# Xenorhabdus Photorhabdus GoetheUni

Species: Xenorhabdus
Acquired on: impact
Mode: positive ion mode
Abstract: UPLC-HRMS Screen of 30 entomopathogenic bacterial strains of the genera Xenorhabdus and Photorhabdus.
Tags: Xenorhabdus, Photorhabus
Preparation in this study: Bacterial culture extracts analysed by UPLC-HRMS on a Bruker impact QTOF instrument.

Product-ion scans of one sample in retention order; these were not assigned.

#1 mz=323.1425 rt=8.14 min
mass=117.0353, height=100
mass=130.0645, height=94
mass=146.0605, height=21
mass=174.0546, height=20
mass=120.0433, height=19
mass=118.0637, height=12
mass=97.0625, height=9
mass=246.0926, height=8
mass=145.0526, height=8
mass=180.0814, height=7

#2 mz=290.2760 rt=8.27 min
mass=130.0639, height=100
mass=132.0434, height=78
mass=214.1221, height=62
mass=158.0601, height=35
mass=186.1269, height=20
mass=131.0676, height=17
mass=123.1163, height=15
mass=95.0836, height=13
mass=172.1131, height=11
mass=215.1250, height=10

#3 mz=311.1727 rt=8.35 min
mass=311.1707, height=100
mass=266.1279, height=86
mass=298.2744, height=69
mass=280.2626, height=54
mass=167.0577, height=43
mass=185.0702, height=42
mass=95.0835, height=41
mass=105.0684, height=27
mass=265.1756, height=24
mass=98.0581, height=22

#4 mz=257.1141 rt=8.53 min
mass=144.0791, height=100
mass=145.0814, height=13
mass=158.1044, height=10
mass=155.0593, height=7
mass=95.0821, height=6
mass=157.1002, height=5
mass=128.0486, height=4
mass=106.0713, height=4
mass=111.0113, height=4
mass=129.0675, height=4

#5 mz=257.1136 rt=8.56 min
mass=144.0795, height=100
mass=145.0834, height=17
mass=213.0884, height=14
mass=158.1023, height=13
mass=103.0524, height=12
mass=133.0621, height=8
mass=200.8640, height=8
mass=130.0614, height=7
mass=143.0726, height=7
mass=102.0908, height=6

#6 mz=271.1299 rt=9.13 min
mass=144.0809, height=100
mass=130.0663, height=85
mass=234.2186, height=82
mass=128.0618, height=51
mass=132.0436, height=48
mass=106.0710, height=47
mass=170.0609, height=44
mass=172.1209, height=39
mass=181.0882, height=36
mass=143.0854, height=33

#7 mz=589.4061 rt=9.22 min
mass=344.2585, height=100
mass=229.1298, height=93
mass=133.0847, height=86
mass=186.1245, height=42
mass=158.0924, height=36
mass=316.2636, height=35
mass=415.2964, height=34
mass=115.0845, height=33
mass=212.1035, height=28
mass=345.2634, height=27

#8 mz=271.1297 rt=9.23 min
mass=167.0603, height=100
mass=109.0993, height=61
mass=185.0714, height=48
mass=152.0680, height=48
mass=128.9615, height=38
mass=140.0465, height=38
mass=133.0656, height=37
mass=105.0681, height=35
mass=122.0582, height=35
mass=142.0619, height=34

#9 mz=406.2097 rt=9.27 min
mass=291.1101, height=100
mass=406.2097, height=32
mass=292.1132, height=16
mass=157.0826, height=10
mass=265.1310, height=6
mass=293.1169, height=4
mass=259.1402, height=3
mass=107.9654, height=1
mass=205.1100, height=1
mass=158.0883, height=1

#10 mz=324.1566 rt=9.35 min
mass=95.0841, height=100
mass=132.0433, height=68
mass=229.1410, height=63
mass=130.0643, height=62
mass=228.1380, height=53
mass=96.0870, height=49
mass=131.0670, height=40
mass=133.0460, height=28
mass=324.1574, height=28
mass=250.1201, height=22

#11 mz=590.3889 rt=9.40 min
mass=133.0856, height=100
mass=109.0736, height=86
mass=228.1377, height=61
mass=124.0797, height=56
mass=177.1118, height=53
mass=101.0575, height=53
mass=230.1124, height=41
mass=247.1369, height=35
mass=131.0688, height=31
mass=209.1266, height=31

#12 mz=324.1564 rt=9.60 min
mass=146.0584, height=100
mass=242.1539, height=96
mass=95.0846, height=71
mass=165.0543, height=34
mass=144.0794, height=27
mass=145.0836, height=26
mass=147.0641, height=24
mass=172.0762, height=23
mass=158.0936, height=16
mass=96.0857, height=15

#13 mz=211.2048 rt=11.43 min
mass=98.0584, height=100
mass=120.0793, height=87
mass=130.0635, height=36
mass=119.0583, height=30
mass=135.0512, height=30
mass=195.0529, height=25
mass=132.0428, height=24
mass=146.0598, height=23
mass=192.1014, height=22
mass=154.0690, height=21

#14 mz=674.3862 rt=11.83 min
mass=674.3899, height=100
mass=455.2244, height=15
mass=576.3141, height=13
mass=559.2878, height=9
mass=291.1681, height=8
mass=456.2334, height=7
mass=259.1402, height=7
mass=226.9527, height=7
mass=558.3044, height=5
mass=194.0779, height=5

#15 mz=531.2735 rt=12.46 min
mass=119.0837, height=100
mass=133.0629, height=11
mass=141.1128, height=11
mass=120.0865, height=11
mass=263.1277, height=5
mass=111.0428, height=4
mass=135.0777, height=3
mass=112.0850, height=3
mass=129.0524, height=2
mass=142.1147, height=2

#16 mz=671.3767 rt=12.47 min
mass=141.1121, height=100
mass=112.0850, height=22
mass=119.0842, height=21
mass=531.2727, height=13
mass=142.1137, height=5
mass=98.0695, height=4
mass=532.2775, height=4
mass=263.1283, height=4
mass=397.2006, height=3
mass=133.0627, height=3

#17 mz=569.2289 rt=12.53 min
mass=569.2305, height=100
mass=158.9633, height=69
mass=226.9517, height=53
mass=301.2118, height=39
mass=479.1623, height=28
mass=477.1769, height=26
mass=566.5554, height=23
mass=371.2264, height=21
mass=313.2925, height=19
mass=97.0985, height=17

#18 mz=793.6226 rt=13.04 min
mass=221.1746, height=100
mass=250.1774, height=75
mass=266.1718, height=23
mass=222.1791, height=14
mass=408.3068, height=11
mass=220.1660, height=10
mass=362.3028, height=10
mass=206.1512, height=9
mass=251.1805, height=8
mass=178.1207, height=6

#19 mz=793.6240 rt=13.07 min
mass=221.1743, height=100
mass=250.1772, height=84
mass=266.1721, height=23
mass=362.3033, height=16
mass=222.1805, height=14
mass=408.3062, height=13
mass=251.1806, height=11
mass=220.1668, height=9
mass=206.1506, height=7
mass=249.1708, height=6

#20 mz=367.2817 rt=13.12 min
mass=367.2809, height=100
mass=184.8897, height=34
mass=158.9668, height=17
mass=149.1283, height=15
mass=298.8644, height=15
mass=238.1437, height=14
mass=252.8795, height=13
mass=258.0111, height=13
mass=255.0850, height=13
mass=226.0158, height=13

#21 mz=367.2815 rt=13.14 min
mass=367.2830, height=100
mass=184.8869, height=21
mass=169.1196, height=15
mass=132.0975, height=12
mass=162.9071, height=12
mass=255.0822, height=11
mass=268.2609, height=11
mass=252.8743, height=11
mass=151.0962, height=10
mass=175.0425, height=10

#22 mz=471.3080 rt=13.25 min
mass=129.9859, height=100
mass=133.0849, height=54
mass=468.5165, height=47
mass=471.3105, height=30
mass=128.9501, height=28
mass=401.3021, height=25
mass=185.0776, height=22
mass=367.1986, height=22
mass=158.9648, height=21
mass=197.9745, height=20

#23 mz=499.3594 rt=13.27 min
mass=499.3595, height=100
mass=226.9511, height=30
mass=496.5090, height=15
mass=158.9635, height=15
mass=284.2669, height=8
mass=497.5116, height=5
mass=184.8875, height=3
mass=320.8620, height=3
mass=252.8741, height=3
mass=283.2622, height=2

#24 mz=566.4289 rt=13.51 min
mass=387.2759, height=100
mass=226.9508, height=62
mass=387.7786, height=47
mass=388.2739, height=44
mass=388.7751, height=29
mass=254.1449, height=25
mass=158.9647, height=16
mass=389.2741, height=15
mass=362.9244, height=15
mass=564.5354, height=14

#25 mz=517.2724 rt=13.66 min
mass=381.2972, height=100
mass=158.9640, height=29
mass=211.9687, height=28
mass=151.0956, height=23
mass=157.0836, height=17
mass=382.3010, height=15
mass=283.0114, height=12
mass=133.0826, height=11
mass=100.0864, height=11
mass=342.3072, height=10

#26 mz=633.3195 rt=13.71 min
mass=633.3237, height=100
mass=119.0841, height=89
mass=226.9515, height=32
mass=120.0879, height=23
mass=158.9631, height=14
mass=133.0631, height=9
mass=392.1560, height=7
mass=612.3375, height=7
mass=580.3202, height=5
mass=334.2359, height=5

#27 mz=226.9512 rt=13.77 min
mass=137.9620, height=100
mass=132.0419, height=76
mass=95.0833, height=47
mass=114.9507, height=43
mass=155.9732, height=41
mass=113.9370, height=38
mass=96.9416, height=37
mass=116.9697, height=36
mass=124.9442, height=36
mass=141.9315, height=36

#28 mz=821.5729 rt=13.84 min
mass=141.1125, height=100
mass=119.0841, height=54
mass=112.0852, height=34
mass=722.4984, height=16
mass=681.4709, height=15
mass=723.5021, height=7
mass=142.1150, height=7
mass=682.4756, height=7
mass=120.0876, height=6
mass=98.0693, height=5

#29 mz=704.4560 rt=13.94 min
mass=704.4571, height=100
mass=119.0839, height=45
mass=120.0874, height=17
mass=226.9512, height=5
mass=683.4785, height=3
mass=129.0530, height=2
mass=111.0430, height=2
mass=121.0911, height=2
mass=135.0794, height=2
mass=362.9272, height=2

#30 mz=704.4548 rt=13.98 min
mass=704.4573, height=100
mass=119.0839, height=43
mass=120.0875, height=19
mass=226.9508, height=6
mass=683.4777, height=3
mass=121.0903, height=3
mass=135.0796, height=2
mass=158.9641, height=2
mass=129.0534, height=2
mass=682.4737, height=1
